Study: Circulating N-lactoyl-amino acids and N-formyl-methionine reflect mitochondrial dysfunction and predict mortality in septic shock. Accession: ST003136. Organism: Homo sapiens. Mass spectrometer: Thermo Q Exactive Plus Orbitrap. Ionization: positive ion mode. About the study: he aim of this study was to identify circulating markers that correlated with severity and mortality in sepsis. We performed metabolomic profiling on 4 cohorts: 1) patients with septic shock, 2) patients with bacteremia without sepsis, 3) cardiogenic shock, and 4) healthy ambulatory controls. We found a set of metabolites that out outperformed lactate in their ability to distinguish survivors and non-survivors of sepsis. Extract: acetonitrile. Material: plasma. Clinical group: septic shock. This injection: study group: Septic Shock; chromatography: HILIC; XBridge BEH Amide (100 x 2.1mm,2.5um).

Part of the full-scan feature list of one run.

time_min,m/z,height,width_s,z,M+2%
3.07,128.953,1.4e5,31,-,-
3.07,227.029,3.2e4,9,-,-
3.09,269.126,1.7e5,6,-,-
3.09,285.100,5.4e4,6,-,-
3.09,286.218,5.0e4,8,-,-
3.09,500.178,3.5e4,17,-,-
3.11,175.002,6.5e5,5,-,-
3.11,137.071,4.7e5,9,-,-
3.11,305.197,4.7e5,9,1,-
3.11,295.066,2.1e5,5,-,-
3.11,104.992,1.7e5,17,-,-
3.11,174.102,1.4e5,8,-,-
3.11,181.009,1.1e5,5,-,-
3.11,200.054,9.0e4,5,-,-
3.11,308.183,7.3e4,10,-,-
3.11,286.188,6.5e4,5,-,-
3.11,307.052,5.1e4,22,-,-
3.11,190.971,3.2e4,15,-,-
3.13,82.945,1.1e5,5,-,-
3.13,226.068,1.1e5,5,-,-
3.13,267.008,8.7e4,7,-,-
3.13,641.307,4.1e4,6,-,-
3.13,287.198,3.6e4,7,-,-
3.15,138.043,2.9e5,5,-,-
3.15,138.054,2.5e5,4,-,-
3.15,180.065,1.1e5,24,-,-
3.15,105.033,1.1e5,22,-,-
3.15,325.017,8.9e4,5,-,-
3.15,195.099,8.9e4,5,-,-
3.15,195.076,7.7e4,8,-,-
3.15,101.071,7.0e4,90,-,-
3.15,83.278,6.3e4,7,-,-
3.15,181.061,5.2e4,10,-,-
3.15,481.066,5.1e4,4,-,-
3.15,263.089,4.8e4,5,-,-
3.15,110.071,4.4e4,55,-,-
3.15,289.040,3.5e4,5,-,-
3.17,220.133,7.6e5,11,1,-
3.17,80.948,5.9e5,13,-,-
3.17,122.081,4.9e5,21,-,-
3.17,257.113,4.6e5,8,1,-
3.17,399.162,2.2e5,6,-,-
3.17,82.945,2.1e5,6,-,-
3.17,96.922,1.8e5,13,-,-
3.17,186.076,1.6e5,8,-,-
3.17,190.050,1.4e5,25,-,-
3.17,267.058,1.3e5,7,-,-
3.17,495.147,1.0e5,6,-,-
3.17,120.044,9.9e4,6,-,-
3.17,118.065,9.8e4,11,-,-
3.17,256.820,9.0e4,13,-,-
3.17,396.162,8.9e4,5,-,-
3.17,479.201,8.6e4,7,-,-
3.17,98.919,7.3e4,11,-,-
3.17,408.179,7.1e4,7,-,-
3.17,96.044,6.1e4,81,-,-
3.17,168.065,6.0e4,6,-,-
3.17,301.118,4.8e4,27,-,-
3.17,156.077,4.7e4,6,-,-
3.17,512.284,3.4e4,11,-,-
3.17,170.092,3.4e4,25,-,-
3.19,245.076,5.6e5,7,-,-
3.19,274.201,1.8e5,12,1,-
3.19,360.202,1.1e5,8,-,-
3.19,146.060,9.0e4,10,-,-
3.19,198.862,7.2e4,7,-,-
3.19,87.055,6.4e4,177,-,-
3.21,114.049,4.0e5,12,-,-
3.21,114.082,3.3e5,12,-,-
3.21,158.117,3.0e5,6,-,-
3.21,370.171,2.9e5,8,-,-
3.21,193.162,1.8e5,5,-,-
3.21,416.191,8.4e4,28,-,-
3.21,252.122,7.5e4,5,-,-
3.23,172.119,8.8e5,9,-,-
3.23,114.052,8.4e5,12,-,-
3.23,332.242,8.4e5,11,1,-
3.23,339.140,6.8e5,9,1,-
3.23,249.107,4.1e5,6,-,-
3.23,226.082,3.9e5,13,-,-
3.23,152.022,1.8e5,11,-,-
3.23,370.208,7.3e4,6,-,-
3.25,371.166,3.0e5,8,-,-
3.25,258.108,1.8e5,11,-,-
3.25,155.092,1.3e5,9,-,-
3.25,114.733,9.6e4,9,-,-
3.25,71.048,8.9e4,11,-,-
3.25,302.196,8.3e4,11,-,-
3.25,113.405,8.2e4,9,-,-
3.25,475.170,4.4e4,18,-,-
3.25,96.055,4.1e4,19,-,-
3.29,99.043,2.1e5,11,-,-
3.29,300.155,2.1e5,12,-,-
3.29,196.865,6.4e4,14,-,-
3.29,102.066,6.0e4,13,-,-
3.29,765.332,5.9e4,17,-,-
3.31,114.073,7.5e5,10,-,-
3.31,86.071,2.4e5,12,-,-
3.31,256.300,1.4e5,127,-,-
3.31,92.037,1.2e5,24,-,-
3.31,117.073,1.0e5,13,-,-
3.33,279.131,1.1e5,9,-,-
3.33,780.552,5.1e4,9,-,-
3.33,86.070,4.9e4,12,-,-
3.33,813.682,3.6e4,9,-,-
3.35,81.045,1.7e5,107,-,-
3.35,167.069,8.9e4,7,-,-
3.35,195.076,4.9e4,4,-,-
3.37,124.087,4.2e5,71,-,-
3.37,330.227,1.5e5,11,-,-
3.37,79.228,6.9e4,8,-,-
3.37,875.071,6.5e4,24,-,-
3.39,312.130,3.9e5,9,-,-
3.39,285.123,9.8e4,14,-,-
3.39,287.139,9.4e4,11,-,-
3.39,243.127,5.0e4,9,-,-
3.39,168.053,4.2e4,5,-,-
3.41,223.096,6.4e5,10,1,-
3.41,181.086,4.6e5,9,1,-
3.41,142.086,1.9e5,11,-,-
3.41,180.088,1.4e5,7,-,-
3.41,240.071,9.1e4,20,-,-
3.41,239.091,8.4e4,26,-,-
3.41,496.339,7.0e4,7,-,-
3.41,269.074,6.6e4,7,-,-
3.41,241.107,4.6e4,9,-,-
3.41,299.237,3.7e4,5,-,-
3.41,79.672,3.5e4,6,-,-
3.41,149.071,3.0e4,38,-,-
3.43,229.082,2.8e5,9,1,-
3.43,160.133,2.7e5,11,1,-
3.43,257.149,2.2e5,10,1,-
3.43,111.055,1.7e5,76,-,-
3.43,133.049,1.7e5,7,-,-
3.43,181.061,1.7e5,10,-,-
3.43,272.185,1.6e5,15,-,-
3.43,114.128,1.3e5,6,-,-
3.43,156.077,1.2e5,10,-,-
3.43,211.071,1.0e5,10,-,-
3.43,97.028,9.6e4,9,-,-
3.43,155.081,8.5e4,29,-,-
3.43,210.133,6.4e4,9,-,-
3.43,351.066,4.7e4,9,-,-
3.43,248.128,4.4e4,9,-,-
3.43,175.053,4.3e4,9,-,-
3.43,315.134,3.9e4,34,-,-
3.43,116.046,3.2e4,6,-,-
3.45,157.061,1.1e5,10,-,-
3.45,83.085,6.8e4,8,-,-
3.45,152.057,5.8e4,9,-,-
3.45,367.222,5.6e4,8,-,-
3.45,585.270,5.4e4,12,-,-
3.45,254.117,4.9e4,9,-,-
3.45,139.087,3.3e4,39,-,-
3.45,201.112,3.1e4,6,-,-
3.48,125.163,3.3e5,6,-,-
3.48,139.050,2.4e5,10,-,-
3.48,501.202,1.3e5,10,1,-
3.48,179.147,1.1e5,5,-,-
3.48,159.051,8.3e4,9,-,-
3.48,79.450,7.8e4,13,-,-
3.48,122.023,6.1e4,9,-,-
3.48,127.098,5.1e4,4,-,-
3.48,361.273,4.5e4,9,-,-
3.48,193.061,3.9e4,8,-,-
3.48,140.034,3.4e4,8,-,-
3.48,318.227,3.0e4,10,-,-
3.50,116.107,6.9e5,6,1,-
3.50,88.076,4.2e5,53,-,-
3.50,259.092,2.1e5,10,1,-
3.50,219.076,1.2e5,15,-,-
3.50,176.128,7.1e4,5,-,-
3.50,223.071,6.8e4,9,-,-
3.50,665.244,6.4e4,6,-,-
3.50,130.159,6.3e4,60,-,-
3.50,606.060,3.3e4,18,-,-
3.52,88.063,6.0e4,27,-,-
3.54,603.292,2.0e5,6,1,-
3.54,102.128,1.2e5,8,-,-
3.54,621.303,1.1e5,8,1,-
3.54,171.087,7.2e4,15,-,-
3.54,583.323,4.3e4,6,-,-
3.54,581.309,4.0e4,6,-,-
3.54,206.102,3.4e4,8,-,-
3.56,163.042,5.1e5,9,1,4
3.56,126.066,3.1e5,6,-,-
3.56,199.082,2.1e5,20,-,-
3.56,154.072,1.3e5,10,-,-
3.56,133.032,1.0e5,9,-,-
3.56,377.145,9.4e4,10,-,-
3.56,579.292,8.5e4,5,-,-
3.56,597.302,5.7e4,5,-,-
3.56,285.026,4.8e4,10,-,-
3.56,581.239,3.7e4,13,-,-
3.56,85.076,3.3e4,34,-,-
3.56,311.548,3.0e4,16,-,-
3.58,150.112,7.0e5,6,1,-
3.58,112.051,2.9e5,9,-,-
3.58,158.117,2.1e5,8,-,-
3.58,298.114,2.1e5,9,-,-
